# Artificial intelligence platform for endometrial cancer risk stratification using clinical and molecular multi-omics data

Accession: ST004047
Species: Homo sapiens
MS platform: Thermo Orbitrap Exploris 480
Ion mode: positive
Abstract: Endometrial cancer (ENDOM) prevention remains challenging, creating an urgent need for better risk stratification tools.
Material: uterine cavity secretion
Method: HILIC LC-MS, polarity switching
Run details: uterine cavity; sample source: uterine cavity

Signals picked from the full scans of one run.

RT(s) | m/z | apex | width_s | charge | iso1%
321 | 217.118 | 1.0e6 | 6 | - | -
321 | 626.291 | 1.0e6 | 4 | - | -
321 | 288.254 | 6.8e5 | 10 | - | -
321 | 743.430 | 6.0e5 | 5 | 1 | 35
321 | 420.015 | 5.9e5 | 10 | - | -
321 | 730.409 | 5.7e5 | 5 | 1 | 44
321 | 817.041 | 4.9e5 | 7 | - | -
321 | 556.442 | 3.6e6 | 3 | - | -
321 | 1002.962 | 1.0e6 | 5 | 1 | 28
321 | 768.365 | 8.0e5 | 5 | 1 | 41
321 | 561.398 | 7.8e5 | 3 | - | -
321 | 80.050 | 6.3e5 | 9 | - | -
321 | 306.081 | 5.5e5 | 11 | - | -
322 | 326.182 | 1.7e6 | 5 | 1 | 15
322 | 268.127 | 1.5e6 | 7 | 1 | 12
322 | 363.090 | 1.2e6 | 8 | - | -
322 | 175.054 | 6.3e5 | 6 | - | -
322 | 244.080 | 5.2e5 | 7 | - | -
323 | 938.966 | 2.1e6 | 6 | 1 | 28
323 | 752.391 | 1.5e6 | 5 | 1 | 44
323 | 803.881 | 8.1e5 | 5 | 2 | 51
323 | 339.164 | 7.8e5 | 7 | - | -
323 | 188.176 | 6.4e5 | 23 | - | -
323 | 364.138 | 6.1e5 | 5 | - | -
323 | 140.068 | 4.9e5 | 7 | - | -
323 | 355.138 | 4.9e5 | 5 | - | -
323 | 348.164 | 9.5e5 | 5 | - | -
323 | 968.884 | 8.7e5 | 7 | 1 | 27
323 | 814.879 | 6.6e5 | 4 | 2 | 83
323 | 230.100 | 5.8e5 | 8 | - | -
323 | 676.339 | 5.2e5 | 4 | 2 | 70
324 | 104.071 | 5.4e6 | 5 | 1 | 5
324 | 253.080 | 1.8e6 | 8 | 1 | 10
324 | 301.118 | 1.2e6 | 5 | - | -
324 | 362.086 | 9.9e5 | 5 | - | -
324 | 316.137 | 8.9e5 | 6 | 1 | 18
324 | 239.114 | 8.8e5 | 5 | - | -
324 | 294.155 | 6.0e5 | 7 | - | -
324 | 276.127 | 5.9e5 | 5 | - | -
325 | 688.520 | 4.1e6 | 3 | 1 | 34
